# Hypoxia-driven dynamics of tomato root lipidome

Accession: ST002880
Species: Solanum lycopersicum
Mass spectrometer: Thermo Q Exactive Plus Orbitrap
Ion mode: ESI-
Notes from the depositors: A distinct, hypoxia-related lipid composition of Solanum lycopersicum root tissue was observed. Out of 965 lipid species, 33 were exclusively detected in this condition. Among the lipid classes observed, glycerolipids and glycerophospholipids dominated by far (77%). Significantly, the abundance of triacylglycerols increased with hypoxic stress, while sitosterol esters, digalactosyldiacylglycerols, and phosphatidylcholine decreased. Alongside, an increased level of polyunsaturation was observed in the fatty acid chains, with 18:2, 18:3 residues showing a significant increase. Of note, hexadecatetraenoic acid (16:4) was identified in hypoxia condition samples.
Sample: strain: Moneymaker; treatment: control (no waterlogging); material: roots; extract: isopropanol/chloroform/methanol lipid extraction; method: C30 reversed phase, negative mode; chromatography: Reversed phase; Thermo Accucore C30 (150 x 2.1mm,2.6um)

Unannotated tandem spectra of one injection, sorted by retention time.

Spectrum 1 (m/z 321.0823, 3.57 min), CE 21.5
strong (>30%): 222.0048 223.0080 279.0710 321.0826
medium (5-30%): 96.9593 115.9194 134.0053 135.0090 179.9938 180.9972 278.0683 303.1961

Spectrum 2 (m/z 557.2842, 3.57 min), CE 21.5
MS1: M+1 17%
strong (>30%): 163.0325 219.0591
medium (5-30%): 288.2927 393.2460
weak (<5%): 497.3370

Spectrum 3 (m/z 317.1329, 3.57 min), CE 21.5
strong (>30%): 163.0327 219.0594 275.1221 289.1746
medium (5-30%): 122.0621 147.0551 162.0254 271.2285 284.7821 317.1331
weak (<5%): 51.9580

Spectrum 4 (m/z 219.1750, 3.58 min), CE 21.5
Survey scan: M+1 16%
strong (>30%): 219.1750
weak (<5%): 219.1308 219.1398 219.2103 219.2194

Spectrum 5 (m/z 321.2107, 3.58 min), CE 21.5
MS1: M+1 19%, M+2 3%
strong (>30%): 321.2106
medium (5-30%): 179.9939 180.9969 222.0049 223.0080 279.0710
weak (<5%): 89.0052 115.9195 134.0056 135.0092 181.9895 224.0004 278.0674 280.0642 303.1963

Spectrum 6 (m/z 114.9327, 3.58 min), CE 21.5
strong (>30%): 99.9243 114.9327
medium (5-30%): 68.9941 97.9298

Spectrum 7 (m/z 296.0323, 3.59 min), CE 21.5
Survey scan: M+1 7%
strong (>30%): 296.0322
weak (<5%): 55.0063 62.0440 104.8656 138.8243 161.7979 195.1377 200.8587 277.2172

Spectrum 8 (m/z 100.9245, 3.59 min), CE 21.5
strong (>30%): 100.9246
medium (5-30%): 69.0960

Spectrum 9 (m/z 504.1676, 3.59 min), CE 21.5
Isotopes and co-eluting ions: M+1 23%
strong (>30%): 504.1676
medium (5-30%): 56.0198
weak (<5%): 119.0466 150.0006 163.0326 177.0915 307.2632 314.0685 447.3282

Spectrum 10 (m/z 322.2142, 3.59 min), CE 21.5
strong (>30%): 181.9895 224.0003 280.0637 322.2138
medium (5-30%): 134.0057 136.0016 222.0050 223.0094
weak (<5%): 179.9937 180.9971

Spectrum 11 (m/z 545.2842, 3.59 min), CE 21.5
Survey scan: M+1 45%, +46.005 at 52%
strong (>30%): 163.0325
medium (5-30%): 499.2426 545.2830

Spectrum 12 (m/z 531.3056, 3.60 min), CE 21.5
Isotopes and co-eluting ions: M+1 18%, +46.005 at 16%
strong (>30%): 163.0325
medium (5-30%): 333.1614
weak (<5%): 365.1338

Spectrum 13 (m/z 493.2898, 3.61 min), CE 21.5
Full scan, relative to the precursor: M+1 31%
strong (>30%): 163.0325
medium (5-30%): 493.2895

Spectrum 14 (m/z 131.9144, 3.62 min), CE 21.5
strong (>30%): 115.9194
medium (5-30%): 99.9244 100.9321

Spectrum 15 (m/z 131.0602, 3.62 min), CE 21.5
strong (>30%): 113.9249 131.0603
medium (5-30%): 87.0436 99.9245
weak (<5%): 85.0644 85.8928 98.9380

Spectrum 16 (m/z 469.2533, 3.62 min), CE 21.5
strong (>30%): 163.0325
medium (5-30%): 112.9840 131.0600 162.0249 219.2665 246.0123 320.0785 379.0125
weak (<5%): 107.9076 150.0003 165.9776 280.9389 337.2174 451.2478

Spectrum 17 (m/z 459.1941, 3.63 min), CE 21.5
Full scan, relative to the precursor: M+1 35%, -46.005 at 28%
strong (>30%): 112.9843 163.0325
medium (5-30%): 68.9942 279.9734 320.0795
weak (<5%): 51.0307 65.0203 102.0945 103.1217 107.8469 114.1204 121.0397 165.0274 321.0812 416.2481

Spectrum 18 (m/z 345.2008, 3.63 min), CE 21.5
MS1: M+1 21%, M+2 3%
strong (>30%): 163.0325 345.2007
medium (5-30%): 147.0552 162.0244 317.2057
weak (<5%): 283.2185

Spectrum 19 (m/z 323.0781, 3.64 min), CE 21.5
strong (>30%): 305.2124
medium (5-30%): 181.9902 182.9925 224.0002 225.0040 281.0672 323.0782
weak (<5%): 174.9551 280.0633

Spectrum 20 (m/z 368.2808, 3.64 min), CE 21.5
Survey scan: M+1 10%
strong (>30%): 64.9468 83.0617 91.9632

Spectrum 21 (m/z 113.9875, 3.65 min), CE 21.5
strong (>30%): 68.9943 69.9976 97.9299
medium (5-30%): 113.9875

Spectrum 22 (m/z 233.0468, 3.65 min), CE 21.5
strong (>30%): 233.0468
medium (5-30%): 68.9940 68.9982
weak (<5%): 83.0487

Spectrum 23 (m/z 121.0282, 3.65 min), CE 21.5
strong (>30%): 121.0282
medium (5-30%): 71.1599
weak (<5%): 54.5487 59.6754 71.1551 71.1639 96.2102 112.8016

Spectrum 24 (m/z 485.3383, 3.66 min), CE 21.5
strong (>30%): 158.9744 288.2927 485.3382
medium (5-30%): 53.9276 100.9322 115.9194 163.0328 165.9780 196.0367 337.2175
weak (<5%): 112.9842 147.0551 159.9748 214.0480 325.0597

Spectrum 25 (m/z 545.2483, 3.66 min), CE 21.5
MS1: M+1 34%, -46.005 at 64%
strong (>30%): 163.0326 499.2424

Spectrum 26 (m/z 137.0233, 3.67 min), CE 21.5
strong (>30%): 93.0331 137.0232
weak (<5%): 108.0199

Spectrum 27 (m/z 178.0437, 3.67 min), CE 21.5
strong (>30%): 162.0246 178.0435
medium (5-30%): 134.8740 134.9867 145.0398 146.0476
weak (<5%): 116.9201

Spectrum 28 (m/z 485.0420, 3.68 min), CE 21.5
strong (>30%): 158.9747 288.2927
medium (5-30%): 53.9273 100.9320 115.9193 147.0549 163.0327 165.9778 196.0375 287.2867 325.0599 337.2168
weak (<5%): 214.0488 234.7628 288.2605

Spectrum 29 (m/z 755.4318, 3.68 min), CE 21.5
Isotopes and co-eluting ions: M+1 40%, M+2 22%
strong (>30%): 755.4316
medium (5-30%): 83.9393 163.0326 357.1659 375.1750 431.2007 449.2114 737.4239
weak (<5%): 55.0748 89.0652 158.9739 164.9712 165.9782 212.1629 245.1200 246.7662 305.2126 370.6818

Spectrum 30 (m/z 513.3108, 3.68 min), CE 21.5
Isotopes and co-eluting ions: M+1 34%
strong (>30%): 513.3104
medium (5-30%): 57.0357 163.0326
weak (<5%): 57.0332 171.9498 176.0363 251.2070 288.2924

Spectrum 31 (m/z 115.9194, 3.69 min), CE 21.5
strong (>30%): 115.9194
medium (5-30%): 99.9244
weak (<5%): 70.4039

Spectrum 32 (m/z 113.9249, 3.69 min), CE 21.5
strong (>30%): 113.9249
medium (5-30%): 68.9943 69.9976 97.9299

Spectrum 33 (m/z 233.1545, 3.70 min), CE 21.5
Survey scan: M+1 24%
strong (>30%): 233.1544
weak (<5%): 83.0486

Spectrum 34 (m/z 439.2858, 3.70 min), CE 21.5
strong (>30%): 112.9842 325.0588 439.2854
weak (<5%): 68.9942 162.0248 163.0324 326.0622

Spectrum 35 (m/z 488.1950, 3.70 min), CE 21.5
strong (>30%): 150.0008
medium (5-30%): 165.9781 390.1207

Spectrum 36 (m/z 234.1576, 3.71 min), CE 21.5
strong (>30%): 234.1579
weak (<5%): 83.8834

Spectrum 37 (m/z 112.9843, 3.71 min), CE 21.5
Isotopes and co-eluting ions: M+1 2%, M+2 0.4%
strong (>30%): 68.9943
medium (5-30%): 112.9842

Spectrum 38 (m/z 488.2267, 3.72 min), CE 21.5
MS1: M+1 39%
strong (>30%): 150.0008
medium (5-30%): 165.9781 390.1205

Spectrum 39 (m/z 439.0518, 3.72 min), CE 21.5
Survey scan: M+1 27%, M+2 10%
strong (>30%): 112.9842 325.0586
medium (5-30%): 68.9942
weak (<5%): 162.0252 163.0328 325.0979

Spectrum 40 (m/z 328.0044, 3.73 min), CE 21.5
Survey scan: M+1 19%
strong (>30%): 165.9780
medium (5-30%): 70.0332 70.0376 162.0245 328.0041
weak (<5%): 164.0201

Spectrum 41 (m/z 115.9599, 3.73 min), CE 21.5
strong (>30%): 99.9244

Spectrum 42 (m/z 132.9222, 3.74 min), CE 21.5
strong (>30%): 115.9194
medium (5-30%): 100.9322 132.9223
weak (<5%): 116.9197

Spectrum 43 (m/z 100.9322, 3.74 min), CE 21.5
strong (>30%): 100.9322
weak (<5%): 69.6200

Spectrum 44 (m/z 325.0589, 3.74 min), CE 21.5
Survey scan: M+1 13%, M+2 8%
strong (>30%): 325.0588
medium (5-30%): 162.0247 163.0325
weak (<5%): 161.0167

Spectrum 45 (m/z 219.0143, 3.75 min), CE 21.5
strong (>30%): 219.1750
weak (<5%): 219.0583 219.1304 219.2186

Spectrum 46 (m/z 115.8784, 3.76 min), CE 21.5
strong (>30%): 99.9243
medium (5-30%): 70.5637

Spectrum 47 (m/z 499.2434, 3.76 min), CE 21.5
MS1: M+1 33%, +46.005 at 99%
strong (>30%): 499.2427
medium (5-30%): 163.0325
weak (<5%): 163.1125 231.8162 250.8556 323.1227

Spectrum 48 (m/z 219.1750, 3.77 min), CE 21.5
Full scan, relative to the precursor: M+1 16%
strong (>30%): 219.1750
weak (<5%): 70.9024

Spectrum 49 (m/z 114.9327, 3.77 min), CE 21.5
strong (>30%): 99.9244 114.9327
medium (5-30%): 68.9943 97.9299

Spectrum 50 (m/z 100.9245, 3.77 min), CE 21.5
strong (>30%): 100.9321
medium (5-30%): 99.9243 100.9246
weak (<5%): 100.8980 100.9628

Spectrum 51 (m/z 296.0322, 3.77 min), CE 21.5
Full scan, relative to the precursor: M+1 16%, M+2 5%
strong (>30%): 296.0323
weak (<5%): 97.9890 171.1020 195.1390 277.2175 278.2222 293.7188

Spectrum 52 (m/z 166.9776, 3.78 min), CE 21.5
strong (>30%): 166.9813
weak (<5%): 57.9746 135.0096

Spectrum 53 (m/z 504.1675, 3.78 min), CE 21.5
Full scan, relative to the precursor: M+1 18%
strong (>30%): 504.1685
medium (5-30%): 163.0324 307.2633
weak (<5%): 56.0196 120.0014

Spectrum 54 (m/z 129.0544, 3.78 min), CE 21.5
strong (>30%): 84.9838 99.9244
medium (5-30%): 54.9595 84.9373 85.0282

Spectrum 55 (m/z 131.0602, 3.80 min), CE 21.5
strong (>30%): 113.9248 131.0603
medium (5-30%): 99.9243
weak (<5%): 85.0644 87.0437 98.9378 126.0585

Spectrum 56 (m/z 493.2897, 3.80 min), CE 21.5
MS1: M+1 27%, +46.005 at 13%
strong (>30%): 163.0325
medium (5-30%): 493.2884
weak (<5%): 330.9502

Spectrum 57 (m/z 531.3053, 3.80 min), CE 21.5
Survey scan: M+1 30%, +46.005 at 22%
strong (>30%): 163.0326
medium (5-30%): 333.1610 531.3099
weak (<5%): 69.9336

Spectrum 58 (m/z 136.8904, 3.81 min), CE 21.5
strong (>30%): 93.0331 136.8905
weak (<5%): 65.0494 74.8805 83.0649

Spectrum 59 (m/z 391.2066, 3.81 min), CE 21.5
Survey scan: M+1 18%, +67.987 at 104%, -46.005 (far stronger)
strong (>30%): 69.0162
medium (5-30%): 345.2008
weak (<5%): 118.1300 122.9545 137.9918 247.9768

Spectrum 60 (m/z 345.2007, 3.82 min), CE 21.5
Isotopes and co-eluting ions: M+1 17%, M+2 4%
strong (>30%): 163.0326 345.2008
medium (5-30%): 147.0553 162.0245 317.2058
weak (<5%): 283.2179

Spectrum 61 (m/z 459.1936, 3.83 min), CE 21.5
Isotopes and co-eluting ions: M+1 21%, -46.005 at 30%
strong (>30%): 112.9842 163.0326
medium (5-30%): 68.9942
weak (<5%): 51.0307 120.9662 314.7238 368.3970 423.4400 439.2025

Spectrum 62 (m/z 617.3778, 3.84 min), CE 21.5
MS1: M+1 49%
strong (>30%): 163.0325
medium (5-30%): 617.3805

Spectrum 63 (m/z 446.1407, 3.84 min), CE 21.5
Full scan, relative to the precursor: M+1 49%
strong (>30%): 99.9244 144.9221 401.1428
medium (5-30%): 100.9321 115.9192 142.8926 246.9641 247.9646 318.7124

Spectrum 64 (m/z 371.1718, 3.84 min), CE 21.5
strong (>30%): 311.2050
medium (5-30%): 163.0320 277.2171 371.1746
weak (<5%): 51.0041 137.0318 195.1021 247.0869 313.9120 345.0152

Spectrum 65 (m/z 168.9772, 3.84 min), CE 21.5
strong (>30%): 125.0958 168.9773
medium (5-30%): 125.0595
weak (<5%): 57.0424 150.1286

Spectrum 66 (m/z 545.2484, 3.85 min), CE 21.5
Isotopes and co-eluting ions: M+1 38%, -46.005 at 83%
strong (>30%): 499.2425
medium (5-30%): 163.0326
weak (<5%): 112.9844

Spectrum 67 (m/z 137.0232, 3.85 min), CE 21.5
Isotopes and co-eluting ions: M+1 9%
strong (>30%): 93.0332 137.0233
medium (5-30%): 60.9472
weak (<5%): 94.0360 134.8471

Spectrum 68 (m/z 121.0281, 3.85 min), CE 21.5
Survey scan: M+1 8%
strong (>30%): 121.0282
weak (<5%): 59.0916 94.0282

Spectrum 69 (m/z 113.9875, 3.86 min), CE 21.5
strong (>30%): 68.9942 69.9976 97.9298
medium (5-30%): 113.9874

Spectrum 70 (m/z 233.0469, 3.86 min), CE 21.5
strong (>30%): 233.0469
weak (<5%): 52.9962 83.0487 163.0332 205.0430

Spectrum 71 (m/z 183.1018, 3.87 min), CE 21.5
strong (>30%): 112.9842 139.1116
medium (5-30%): 68.9942 99.9246 116.9270 125.8910 136.8934 138.8686 139.0752 139.9064 183.1016
weak (<5%): 135.0200 181.0709

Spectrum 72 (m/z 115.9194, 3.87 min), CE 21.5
strong (>30%): 115.9194
medium (5-30%): 99.9243
weak (<5%): 70.4029

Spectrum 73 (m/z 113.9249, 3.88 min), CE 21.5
strong (>30%): 113.9249
medium (5-30%): 68.9942 69.9976 97.9298

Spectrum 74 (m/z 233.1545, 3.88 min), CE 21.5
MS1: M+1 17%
strong (>30%): 233.1543
weak (<5%): 83.0486 163.0323
